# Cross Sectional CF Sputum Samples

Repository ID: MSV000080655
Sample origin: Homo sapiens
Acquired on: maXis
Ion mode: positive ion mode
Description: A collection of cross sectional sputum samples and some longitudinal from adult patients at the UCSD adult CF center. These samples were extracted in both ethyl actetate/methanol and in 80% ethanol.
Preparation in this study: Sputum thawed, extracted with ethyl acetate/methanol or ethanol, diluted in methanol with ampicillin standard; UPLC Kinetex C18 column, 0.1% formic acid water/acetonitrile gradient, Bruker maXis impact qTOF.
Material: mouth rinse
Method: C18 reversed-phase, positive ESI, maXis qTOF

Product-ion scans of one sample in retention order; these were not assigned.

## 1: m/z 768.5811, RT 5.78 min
strong (>30%): 184.0509
medium (5-30%): 577.5111 709.5078 124.9687 768.5798 187.0855
weak (<5%): 104.0777 98.9509 579.5355 57.0247

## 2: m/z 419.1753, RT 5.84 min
strong (>30%): 419.1734
medium (5-30%): 321.1334 221.0333 111.0099 231.0538 137.9427 176.0435 159.9392 238.9564 287.1197

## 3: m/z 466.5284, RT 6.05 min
strong (>30%): 466.5268
medium (5-30%): 212.1071 332.1366 203.0519 342.3808 257.0183 309.1122 146.9790 179.0746 331.1230

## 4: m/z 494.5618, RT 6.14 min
strong (>30%): 494.5582
medium (5-30%): 253.0086 88.0075 242.2651 204.0078 290.2174 210.0984 394.4176 134.9767 429.2998

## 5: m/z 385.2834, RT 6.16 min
strong (>30%): 385.2814
medium (5-30%): 324.3109 114.0666 159.0581 381.1393 214.0738 350.9311 194.1039 243.1113 109.0701

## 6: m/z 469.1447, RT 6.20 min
strong (>30%): 466.5281 467.5338
medium (5-30%): 214.2336 299.1481 89.0197 133.0362 215.1045 133.0567 364.1849 83.0095

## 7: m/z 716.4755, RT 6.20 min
strong (>30%): 270.2997 271.3055
medium (5-30%): 184.0516 447.1577 272.3083 448.1640
weak (<5%): 204.0673 405.1554 249.0960 337.0962

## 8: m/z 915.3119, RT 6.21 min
strong (>30%): 469.1429 487.1561
medium (5-30%): 86.0594 283.0037 470.1478 488.1584 270.2982 768.5912 468.5292 466.5262

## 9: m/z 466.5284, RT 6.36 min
strong (>30%): 466.5280
medium (5-30%): 242.2663
weak (<5%): 214.2346 85.0404 409.8769 448.2750 240.2430 89.0272 189.1088 237.1376

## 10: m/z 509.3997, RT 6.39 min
strong (>30%): 149.0667 469.1968 119.0491 199.0910 242.0955 331.2569 215.0464 221.1239 250.1454 304.9981

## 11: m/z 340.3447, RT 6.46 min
strong (>30%): 340.3456
medium (5-30%): 209.0447 296.1350 91.0178 105.0333 88.0410 267.2794 82.9026 227.1178 242.2282

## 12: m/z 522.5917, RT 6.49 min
strong (>30%): 522.5909
medium (5-30%): 273.1653 313.1061 231.0609 270.2945 223.0289 478.5611 159.0524
weak (<5%): 167.0138 171.1269
